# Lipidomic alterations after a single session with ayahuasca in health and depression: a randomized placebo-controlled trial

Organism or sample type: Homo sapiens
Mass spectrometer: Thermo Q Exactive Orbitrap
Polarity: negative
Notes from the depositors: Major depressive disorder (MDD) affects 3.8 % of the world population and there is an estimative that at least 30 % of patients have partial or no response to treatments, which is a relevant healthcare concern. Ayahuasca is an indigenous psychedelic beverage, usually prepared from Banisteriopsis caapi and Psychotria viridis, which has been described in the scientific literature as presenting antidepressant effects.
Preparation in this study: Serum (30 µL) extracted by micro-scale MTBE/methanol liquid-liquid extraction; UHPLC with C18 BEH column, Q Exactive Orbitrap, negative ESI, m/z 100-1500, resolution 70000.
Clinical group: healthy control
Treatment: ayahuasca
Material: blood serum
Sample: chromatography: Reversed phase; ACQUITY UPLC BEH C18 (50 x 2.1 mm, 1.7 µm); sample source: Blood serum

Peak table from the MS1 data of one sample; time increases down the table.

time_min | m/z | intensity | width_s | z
4.74 | 125.9000 | 8.5e4 | 16 | -
4.74 | 201.0769 | 8.2e4 | 74 | -
4.74 | 448.8462 | 7.4e4 | 48 | -
4.74 | 301.1295 | 6.8e4 | 10 | -
4.75 | 230.0281 | 7.7e4 | 27 | -
4.76 | 141.0116 | 2.4e5 | 14 | -
4.76 | 226.1451 | 6.6e4 | 16 | -
4.79 | 146.9597 | 1.3e5 | 14 | -
4.80 | 217.0907 | 7.9e4 | 8 | -
4.80 | 259.1188 | 7.5e4 | 7 | -
4.80 | 452.0725 | 7.5e4 | 6 | -
4.81 | 356.9769 | 8.8e4 | 24 | -
4.81 | 526.3146 | 8.6e4 | 7 | -
4.81 | 457.9983 | 7.5e4 | 13 | -
4.81 | 313.1654 | 7.2e4 | 8 | -
4.81 | 332.8840 | 6.7e4 | 28 | -
4.84 | 307.2644 | 1.2e5 | 6 | -
4.84 | 415.2338 | 9.6e4 | 39 | -
4.84 | 329.1607 | 9.3e4 | 52 | -
4.84 | 472.9168 | 8.4e4 | 22 | -
4.84 | 624.2360 | 7.0e4 | 27 | -
4.85 | 176.9810 | 8.5e4 | 92 | -
4.85 | 255.1239 | 6.8e4 | 49 | -
4.86 | 871.6908 | 7.7e4 | 10 | -
4.86 | 327.2540 | 6.7e4 | 10 | -
4.87 | 283.1551 | 6.8e4 | 5 | -
4.89 | 127.8974 | 6.8e4 | 15 | -
4.90 | 141.0115 | 2.8e5 | 18 | -
4.90 | 626.3466 | 9.5e4 | 10 | -
4.90 | 167.0714 | 7.9e4 | 21 | -
4.90 | 225.1133 | 6.6e4 | 25 | -
4.91 | 161.0456 | 8.5e4 | 24 | -
4.91 | 111.0200 | 8.1e4 | 50 | -
4.92 | 572.8048 | 8.2e4 | 30 | -
4.96 | 140.9721 | 1.3e5 | 38 | -
4.96 | 216.9177 | 1.2e5 | 46 | -
4.96 | 271.1189 | 1.1e5 | 18 | -
4.96 | 301.0777 | 1.0e5 | 13 | -
4.96 | 389.0766 | 8.6e4 | 24 | -
4.96 | 347.1717 | 6.6e4 | 7 | -
4.97 | 428.9150 | 7.4e4 | 15 | -
4.98 | 112.0016 | 1.1e5 | 57 | -
4.98 | 347.8782 | 7.3e4 | 34 | -
5.00 | 127.0764 | 6.6e4 | 4 | -
5.01 | 165.0408 | 8.0e4 | 33 | -
5.02 | 141.0119 | 2.5e5 | 15 | -
5.02 | 217.0872 | 1.3e5 | 53 | -
5.02 | 817.5789 | 1.0e5 | 23 | -
5.02 | 616.3254 | 8.0e4 | 4 | -
5.02 | 243.1601 | 7.9e4 | 39 | -
5.02 | 257.1031 | 7.5e4 | 85 | -
5.03 | 467.2863 | 1.6e5 | 10 | -
5.03 | 141.0609 | 1.4e5 | 24 | -
5.03 | 259.1552 | 1.0e5 | 10 | -
5.03 | 147.0133 | 6.6e4 | 38 | -
5.04 | 357.1920 | 9.7e4 | 13 | -
5.04 | 283.1916 | 6.6e4 | 21 | -
5.04 | 141.0265 | 6.6e4 | 29 | -
5.06 | 333.1555 | 6.6e4 | 17 | -
5.07 | 248.0800 | 9.7e4 | 9 | -
5.08 | 418.9129 | 9.4e4 | 19 | -
5.10 | 197.9632 | 1.5e5 | 82 | -
5.10 | 382.0127 | 1.5e5 | 47 | -
5.10 | 183.0047 | 7.4e4 | 87 | -
5.11 | 216.9887 | 1.2e5 | 10 | -
5.11 | 273.1346 | 1.0e5 | 21 | -
5.11 | 391.3162 | 8.0e4 | 7 | -
5.11 | 541.3231 | 7.1e4 | 12 | -
5.11 | 508.8135 | 7.1e4 | 4 | -
5.12 | 578.3461 | 1.9e5 | 8 | -
5.12 | 140.9723 | 1.4e5 | 22 | -
5.12 | 407.2654 | 9.0e4 | 53 | -
5.12 | 125.8999 | 7.9e4 | 18 | -
5.13 | 141.0115 | 2.3e5 | 16 | -
5.13 | 818.5888 | 7.3e4 | 7 | -
5.13 | 297.2800 | 7.2e4 | 17 | -
5.13 | 146.9184 | 6.6e4 | 121 | -
5.14 | 552.3307 | 1.3e5 | 11 | -
5.14 | 146.9589 | 1.2e5 | 5 | -
5.14 | 241.0722 | 7.8e4 | 6 | -
5.14 | 624.2365 | 7.3e4 | 33 | -
5.16 | 483.2631 | 9.4e4 | 43 | -
5.16 | 319.0339 | 7.1e4 | 11 | -
5.16 | 230.0281 | 6.7e4 | 8 | -
5.17 | 602.3467 | 3.2e5 | 8 | 1
5.17 | 547.3112 | 8.4e4 | 10 | -
5.17 | 117.0558 | 7.7e4 | 24 | -
5.19 | 453.2891 | 9.1e4 | 11 | -
5.19 | 186.1137 | 8.8e4 | 101 | -
5.21 | 375.2935 | 1.0e5 | 19 | -
5.21 | 357.1920 | 9.0e4 | 11 | -
5.21 | 377.1817 | 7.1e4 | 9 | -
5.22 | 365.2464 | 3.7e5 | 4 | 1
5.22 | 548.2583 | 1.2e5 | 31 | -
5.22 | 681.2964 | 1.1e5 | 4 | 1
5.22 | 698.2867 | 1.1e5 | 4 | -
5.22 | 123.0564 | 7.9e4 | 18 | -
5.22 | 261.1345 | 6.6e4 | 16 | -
5.23 | 141.0116 | 2.5e5 | 18 | -
5.23 | 671.2681 | 1.3e5 | 4 | 1
